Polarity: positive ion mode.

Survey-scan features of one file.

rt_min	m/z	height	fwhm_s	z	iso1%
17.66	430.914	3.3e2	13	-	-
17.66	158.965	2.0e2	45	-	-
17.66	1042.799	1.0e2	8	-	-
17.66	1110.784	8.3e1	8	-	-
17.67	362.928	1.8e2	12	-	-
17.68	906.827	1.5e2	10	-	-
17.68	974.809	1.1e2	9	-	-
17.69	566.888	2.1e2	10	-	-
17.69	634.873	1.8e2	7	1	18
17.69	606.590	1.2e2	7	-	-
17.69	648.636	1.1e2	11	-	-
17.69	630.589	7.8e1	4	-	-
17.70	674.654	8.4e1	15	1	48
17.71	678.684	8.0e1	10	-	-
17.72	566.559	1.3e2	10	-	-
17.72	690.682	8.1e1	19	1	54
17.72	548.518	7.1e1	4	-	-
17.72	594.590	1.4e2	12	-	-
17.72	676.661	7.9e1	9	-	-
17.73	624.629	1.1e2	4	-	-
17.73	568.575	1.0e2	7	-	-
17.73	652.654	8.9e1	6	-	-
17.73	672.643	7.8e1	3	-	-
17.73	591.558	7.7e1	8	-	-
17.74	610.616	1.0e2	6	-	-
17.74	582.587	1.0e2	10	-	-
17.74	554.558	9.8e1	12	-	-
17.74	616.573	8.8e1	7	-	-
17.74	658.619	8.6e1	6	-	-
17.74	630.596	8.5e1	6	-	-
17.75	644.598	8.1e1	4	-	-
17.75	614.558	7.6e1	4	-	-
17.75	534.501	7.5e1	10	-	-
17.75	672.637	7.4e1	18	-	-
17.76	590.565	1.2e2	7	-	-
17.76	650.652	1.0e2	11	-	-
17.76	660.636	8.6e1	4	-	-
17.76	623.619	7.4e1	8	-	-
17.76	510.501	7.2e1	9	-	-
17.76	621.610	7.0e1	10	-	-
17.77	578.568	1.2e2	4	-	-
17.77	566.568	1.1e2	4	-	-
17.77	588.546	9.1e1	8	-	-
17.77	548.510	7.8e1	8	-	-
17.78	562.531	9.5e1	4	-	-
17.78	660.647	8.7e1	7	-	-
17.79	144.982	2.2e2	16	-	-
17.79	146.982	1.3e2	14	-	-
17.81	490.814	4.8e2	2	-	-
17.81	103.957	1.5e2	3	-	-
17.82	153.953	2.1e2	2	-	-
17.82	295.887	1.6e2	3	-	-
17.82	240.885	8.0e1	2	-	-
17.82	167.012	7.2e1	3	-	-
17.83	303.883	2.2e2	5	-	-
17.83	223.989	1.7e2	4	1	19
17.83	115.965	1.2e2	3	-	-
17.83	300.893	1.2e2	4	-	-
17.83	304.891	9.5e1	3	-	-
17.83	270.888	1.5e2	4	-	-
17.83	242.889	7.8e1	2	-	-
17.84	128.952	2.5e2	13	-	-
17.84	282.910	8.0e1	3	-	-
17.84	420.793	7.2e1	8	-	-
17.88	241.883	3.7e2	5	-	-
17.88	213.891	7.1e1	7	-	-
17.89	174.959	8.2e1	6	-	-
17.89	133.929	7.1e1	3	-	-
17.90	199.978	1.4e2	5	-	-
17.90	112.958	7.4e1	16	-	-
17.91	158.959	5.8e2	15	-	-
17.91	275.886	1.4e2	5	-	-
17.92	130.966	2.7e2	21	-	-
17.92	154.989	2.0e2	15	-	-
17.92	246.866	9.8e1	5	-	-
17.92	139.966	9.7e1	22	-	-
17.92	287.890	9.4e1	15	-	-
17.92	159.966	8.6e1	20	-	-
17.93	141.955	7.3e2	36	-	-
17.93	110.017	2.8e2	16	-	-
17.93	182.981	2.6e2	2	1	14
17.93	258.885	1.9e2	15	-	-
17.93	114.967	8.4e1	18	-	-
17.93	171.994	7.1e1	7	-	-
17.94	111.979	1.3e2	11	-	-
17.94	147.968	8.8e1	17	-	-
17.96	234.946	1.8e2	10	-	-
17.99	182.982	1.8e2	5	-	-
17.99	193.921	1.6e2	5	-	-
18.00	111.973	1.1e2	15	-	-
18.00	334.872	1.0e2	5	-	-
18.05	113.960	6.5e2	28	-	-
18.06	293.846	7.2e1	14	-	-
18.07	142.963	7.6e1	7	-	-
18.11	246.864	1.0e2	10	-	-
18.16	111.969	7.0e1	6	-	-
18.17	159.969	7.4e1	3	-	-
18.18	258.885	9.5e1	10	-	-
18.39	130.964	7.8e1	3	-	-
18.43	130.967	7.7e1	21	-	-
